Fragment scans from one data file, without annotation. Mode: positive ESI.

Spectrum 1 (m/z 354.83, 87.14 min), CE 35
       M/Z norm. int.
    280.00         33
    285.02        100
    309.99         36
    310.87         59
    326.81         52
    331.69         65
    336.30         38
    337.12         38
    344.71         76
    354.90         89

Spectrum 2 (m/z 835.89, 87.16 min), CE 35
       M/Z norm. int.
    596.89         16
    605.69         22
    658.35         15
    758.64         42
    759.53         43
    765.30         44
    766.00         55
    818.17         20
    820.59         20
    822.46        100

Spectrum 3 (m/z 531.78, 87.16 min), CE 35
       M/Z norm. int.
    340.02         15
    395.87         37
    398.01         19
    404.04         15
    458.23         19
    472.08         34
    488.19         23
    513.09         14
    514.11         82
    531.79        100

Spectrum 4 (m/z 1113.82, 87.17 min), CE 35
       M/Z norm. int.
    758.61         39
    932.57         54
    951.33         68
    952.02         59
    958.73         49
    959.37         95
    998.40         84
    999.27         64
   1038.25        100
   1045.80         88

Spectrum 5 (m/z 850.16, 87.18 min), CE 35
       M/Z norm. int.
    740.89         28
    780.85         21
    784.55         27
    829.62         34
    830.97         29
    833.90        100
    834.61         66
    836.47         61
    837.11         61
    838.44         55

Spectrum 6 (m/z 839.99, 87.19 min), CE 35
       M/Z norm. int.
    662.40          6
    663.02          6
    758.61         40
    759.57         12
    765.00         12
    770.99        100
    822.63          9
    824.90          8
    826.39         71
    827.30          7

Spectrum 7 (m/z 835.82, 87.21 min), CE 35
       M/Z norm. int.
    379.98         21
    605.77         16
    661.81         16
    758.59         36
    759.68         33
    765.18         17
    765.83         87
    817.15         17
    820.35         24
    822.38        100

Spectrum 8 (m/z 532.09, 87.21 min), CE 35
       M/Z norm. int.
    339.99         14
    396.02         28
    398.08         13
    404.23         10
    454.10         10
    458.19         15
    472.13         35
    488.15         13
    514.08        100
    531.87         83

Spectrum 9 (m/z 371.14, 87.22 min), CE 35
       M/Z norm. int.
    301.18         31
    325.82         34
    327.16         33
    328.11         24
    346.08         33
    353.13         67
    355.18         42
    361.54         30
    362.42         40
    371.02        100

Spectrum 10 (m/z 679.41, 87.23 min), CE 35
       M/Z norm. int.
    486.42         10
    597.29         17
    605.73         14
    660.66         45
    661.66         27
    662.78         24
    663.39         18
    666.70        100
    667.79         16
    668.49         47

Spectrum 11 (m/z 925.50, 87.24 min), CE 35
       M/Z norm. int.
    460.50         32
    575.47         41
    688.50        100
    695.19         58
    763.95         65
    801.92         92
    803.60         37
    839.81         64
    859.18         44
    863.01         43

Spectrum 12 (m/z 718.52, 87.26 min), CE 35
       M/Z norm. int.
    345.19         15
    446.14         15
    460.32         37
    575.48        100
    576.37         31
    577.64         18
    586.42          9
    596.61         13
    623.62         24
    655.32         22
